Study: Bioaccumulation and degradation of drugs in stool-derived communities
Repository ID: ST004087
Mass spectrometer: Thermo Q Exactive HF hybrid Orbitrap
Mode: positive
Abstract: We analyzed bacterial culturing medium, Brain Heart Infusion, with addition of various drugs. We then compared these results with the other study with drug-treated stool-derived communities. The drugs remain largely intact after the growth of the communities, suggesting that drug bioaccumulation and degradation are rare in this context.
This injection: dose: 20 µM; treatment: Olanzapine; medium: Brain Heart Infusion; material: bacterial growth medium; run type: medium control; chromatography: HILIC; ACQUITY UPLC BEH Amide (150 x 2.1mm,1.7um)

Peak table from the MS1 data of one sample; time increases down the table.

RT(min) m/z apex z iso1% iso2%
3.00 221.077 1.2e6 - - -
3.00 416.298 1.2e6 1 25 -
3.00 578.796 1.1e6 2 70 -
3.00 489.267 1.1e6 1 34 -
3.00 230.168 8.5e5 - - -
3.00 226.082 8.0e5 - - -
3.00 695.342 7.9e5 2 84 -
3.00 418.229 7.4e5 - - -
3.00 406.157 6.8e5 - - -
3.00 225.645 6.6e5 - - -
3.00 233.125 6.1e5 - - -
3.00 291.174 5.6e5 - - -
3.00 445.313 5.4e5 - - -
3.00 377.214 5.3e5 - - -
3.00 436.727 5.1e5 - - -
3.00 322.154 4.8e5 - - -
3.00 458.237 4.7e5 - - -
3.00 340.198 4.5e5 - - -
3.00 214.102 4.0e5 - - -
3.00 353.175 3.6e5 - - -
3.00 287.148 3.5e5 - - -
3.00 349.136 3.4e5 - - -
3.00 548.293 3.3e5 - - -
3.01 333.188 2.2e6 - - -
3.01 319.161 2.0e6 - - -
3.01 294.148 1.5e6 - - -
3.01 338.513 1.5e6 3 58 -
3.01 662.318 1.0e6 2 113 -
3.01 523.753 1.0e6 2 57 -
3.01 429.246 6.2e5 - - -
3.01 459.329 4.6e5 - - -
3.01 448.239 4.1e5 - - -
3.01 405.745 3.4e5 - - -
3.02 270.120 3.3e6 1 13 -
3.02 467.741 1.4e6 2 52 -
3.02 346.209 1.2e6 - - -
3.02 163.108 9.2e5 - - -
3.02 405.210 7.9e5 - - -
3.02 237.176 7.9e5 - - -
3.02 263.161 7.7e5 - - -
3.02 654.358 7.4e5 - - -
3.02 244.172 7.2e5 - - -
3.02 349.207 6.6e5 - - -
3.02 374.215 6.5e5 - - -
3.02 287.673 6.4e5 - - -
3.02 418.205 5.6e5 - - -
3.02 287.244 5.0e5 - - -
3.02 408.209 4.8e5 - - -
3.02 459.257 4.2e5 - - -
3.02 256.645 3.8e5 - - -
3.02 342.141 3.6e5 - - -
3.02 323.200 3.3e5 - - -
3.02 377.130 3.6e6 1 18 -
3.02 361.183 1.8e6 - - -
3.02 649.820 1.5e6 2 71 -
3.02 277.151 1.2e6 - - -
3.02 215.648 9.5e5 - - -
3.02 377.203 8.8e5 - - -
3.02 473.345 8.1e5 - - -
3.02 360.199 7.9e5 - - -
3.02 273.174 7.1e5 - - -
3.02 409.735 5.8e5 2 54 -
3.02 279.677 5.7e5 - - -
3.02 244.124 5.6e5 - - -
3.02 287.177 5.2e5 - - -
3.02 525.315 4.8e5 - - -
3.02 803.378 4.6e5 - - -
3.02 294.690 3.9e5 - - -
3.02 434.238 3.6e5 - - -
3.02 236.168 3.4e5 - - -
3.02 487.242 3.4e5 - - -
3.03 591.294 4.4e6 2 63 -
3.03 84.081 4.0e6 - - -
3.03 387.713 2.1e6 2 43 -
3.03 199.132 1.8e6 2 24 -
3.03 205.118 1.4e6 - - -
3.03 551.231 1.4e6 1 17 -
3.03 404.227 1.3e6 2 28 -
3.03 325.148 1.3e6 2 43 -
3.03 271.104 1.2e6 - - -
3.03 376.219 1.1e6 - - -
3.03 526.773 1.0e6 2 38 -
3.03 618.310 7.3e5 - - -
3.03 414.217 7.3e5 2 45 -
3.03 489.115 6.1e5 - - -
3.03 363.199 5.4e5 - - -
3.03 298.685 5.2e5 - - -
3.03 390.210 5.1e5 - - -
3.03 238.155 4.1e5 - - -
3.03 287.681 3.5e5 - - -
3.03 280.169 3.5e5 - - -
3.03 542.773 3.4e5 - - -
3.04 290.146 3.7e6 - - -
3.04 289.162 3.4e6 1 12 23
3.04 295.150 1.4e6 1 14 -
3.04 374.276 1.3e6 1 20 -
3.04 335.193 1.3e6 1 18 -
3.04 201.645 1.3e6 2 18 -
3.04 332.193 9.5e5 - - -
3.04 213.207 9.0e5 - - -
3.04 237.164 8.6e5 - - -
3.04 252.163 8.3e5 2 30 -
3.04 402.283 7.7e5 - - -
3.04 383.240 7.3e5 - - -
3.04 391.194 6.6e5 - - -
3.04 252.169 6.1e5 - - -
3.04 319.173 5.3e5 - - -
3.04 307.205 5.1e5 - - -
3.04 366.213 4.2e5 - - -
3.04 347.168 3.9e5 - - -
3.04 406.218 3.9e5 - - -
3.04 309.695 3.4e5 - - -
3.04 325.167 3.2e5 - - -
3.04 404.214 3.9e6 - - -
3.04 517.335 3.1e6 1 24 -
3.04 518.265 2.2e6 2 54 -
3.04 362.204 2.0e6 - - -
3.04 146.165 1.3e6 - - -
3.04 118.065 1.3e6 - - -
3.04 363.188 1.3e6 1 22 -
3.04 187.642 9.7e5 2 19 -
3.04 380.203 9.6e5 1 24 -
3.04 432.220 7.9e5 - - -
3.04 272.682 6.0e5 - - -
3.04 258.679 5.4e5 - - -
3.04 294.676 5.2e5 - - -
3.04 476.711 4.8e5 - - -
3.04 251.670 4.0e5 - - -
3.04 382.888 3.9e5 - - -
3.05 266.166 1.3e6 2 31 -
3.05 173.134 9.7e5 - - -
3.05 238.166 7.6e5 - - -
3.05 391.182 6.4e5 - - -
3.05 518.247 5.7e5 - - -
3.05 551.195 5.6e5 - - -
3.05 623.215 5.5e5 - - -
3.05 410.213 5.0e5 - - -
3.05 401.263 4.5e5 2 54 -
3.05 388.713 4.0e5 - - -
3.05 419.213 3.6e5 - - -
3.06 349.172 2.0e6 1 14 -
3.06 390.198 1.6e6 - - -
3.06 377.167 6.5e5 - - -
3.06 515.264 4.8e5 2 59 -
3.06 265.674 4.8e5 - - -
3.06 366.187 3.8e5 - - -
3.06 321.177 3.4e5 - - -
3.06 631.368 3.3e5 - - -
3.06 491.788 2.1e6 2 45 -
3.06 118.065 1.4e6 - - -
3.06 259.627 1.3e6 2 28 -
3.06 328.194 7.7e5 3 56 -
3.06 200.637 6.3e5 - - -
3.06 300.198 5.4e5 - - -
3.06 587.310 4.5e5 2 85 -
3.06 401.895 4.2e5 3 63 -
3.06 243.151 4.2e5 - - -
3.06 475.739 3.8e5 - - -
3.07 420.715 6.4e5 2 53 -
3.07 156.593 5.0e5 - - -
3.07 301.685 3.9e5 - - -
3.07 484.781 3.7e5 2 60 -
3.07 373.178 3.7e5 - - -
3.07 370.191 3.2e5 - - -
3.08 151.035 1.1e6 - - -
3.08 142.590 7.3e5 - - -
3.09 380.217 8.4e5 2 43 -
3.09 187.629 7.9e5 - - -
3.09 201.632 4.9e5 2 28 -
3.09 173.626 4.4e5 - - -
3.09 352.117 1.0e6 - - -
3.09 346.245 6.2e5 1 15 -
3.09 261.037 5.1e5 - - -
3.09 202.634 4.3e5 - - -
3.09 477.772 4.1e5 2 45 -
3.09 374.251 3.3e5 - - -
3.10 166.114 1.3e6 2 14 -
3.10 152.111 8.3e5 2 13 -
3.10 312.178 5.5e5 - - -
3.10 376.256 4.3e5 - - -
3.10 216.632 4.2e5 - - -
3.11 275.208 3.6e6 1 13 -
3.11 303.214 2.5e6 1 15 -
3.11 412.230 5.4e5 - - -
3.11 230.143 3.4e5 - - -
3.11 266.658 1.2e6 2 27 -
3.11 362.240 4.3e5 - - -
3.12 357.693 8.6e5 2 32 -
3.12 532.309 6.0e5 1 24 -
3.14 322.175 5.8e5 2 30 -
3.15 426.223 8.3e5 2 39 -
3.16 390.704 1.4e6 2 48 -
3.17 72.081 2.1e6 - - -
3.17 260.805 3.7e5 3 31 -
3.17 129.139 3.3e5 - - -
3.18 118.065 2.0e6 - - -
3.19 147.169 4.6e5 - - -
3.19 132.105 4.3e5 - - -
3.23 116.071 2.4e6 - - -
3.25 203.223 3.2e5 1 15 -
3.26 95.049 6.2e5 - - -
3.27 214.080 3.5e5 - - -
3.28 72.081 2.2e6 - - -
3.28 125.986 1.0e6 - - -
3.29 74.097 1.5e6 - - -
3.29 167.013 9.1e5 1 8 -
3.32 116.071 2.3e6 - - -
3.32 60.045 1.2e6 - - -
3.32 100.076 1.2e6 - - -
3.33 74.061 6.0e5 - - -
3.33 144.066 4.4e5 - - -
3.34 426.223 5.8e5 - - -
3.34 81.017 4.9e5 - - -
3.35 113.964 3.7e5 - - -
3.36 104.071 1.2e6 - - -
3.37 74.097 1.8e6 - - -
3.37 214.101 4.6e5 - - -
3.37 242.983 3.4e5 - - -
3.38 100.076 1.2e6 - - -
3.39 116.071 2.1e6 - - -
3.39 214.099 4.5e5 - - -
3.39 120.066 6.1e5 - - -
3.41 95.049 7.2e5 1 6 -
3.41 215.016 3.8e5 - - -
3.42 72.081 2.1e6 - - -
3.43 100.076 1.2e6 - - -
3.43 114.092 1.1e6 - - -
3.46 114.092 1.2e6 - - -
3.47 141.959 1.1e6 - - -
3.47 61.040 1.1e6 - - -
3.48 60.045 1.3e6 - - -
3.48 159.969 4.6e5 - - -
3.48 214.080 4.3e5 - - -
3.50 116.071 2.0e6 - - -
3.50 74.097 1.3e6 - - -
3.51 182.985 2.7e6 - - -
3.51 72.081 2.0e6 - - -
3.51 100.076 1.3e6 - - -
3.52 214.102 3.7e5 - - -
3.55 60.045 1.4e6 - - -
3.55 74.097 1.3e6 - - -
3.55 107.071 9.6e5 - - -
3.57 100.076 1.2e6 - - -
3.58 116.071 1.7e6 - - -
3.58 72.081 1.9e6 - - -
3.58 60.045 1.3e6 - - -
3.58 88.112 6.0e5 - - -
3.59 116.071 1.8e6 - - -
3.61 537.535 4.6e5 - - -
3.63 100.076 1.1e6 - - -
3.64 74.097 1.2e6 - - -
3.64 124.087 9.5e5 - - -
3.64 680.480 3.6e5 1 41 -
3.65 74.097 1.0e6 - - -
3.66 116.071 1.8e6 - - -
3.67 60.045 1.5e6 - - -
3.68 72.081 1.9e6 - - -
3.68 61.040 1.0e6 - - -
3.71 114.092 1.1e6 - - -
3.71 214.085 5.3e5 - - -
3.72 84.081 6.6e5 - - -
3.72 72.081 2.1e6 - - -
3.73 100.076 1.0e6 - - -
3.76 86.097 4.5e6 - - -
3.77 60.045 1.7e6 - - -
3.77 88.112 8.1e5 - - -
3.77 124.087 9.8e5 - - -
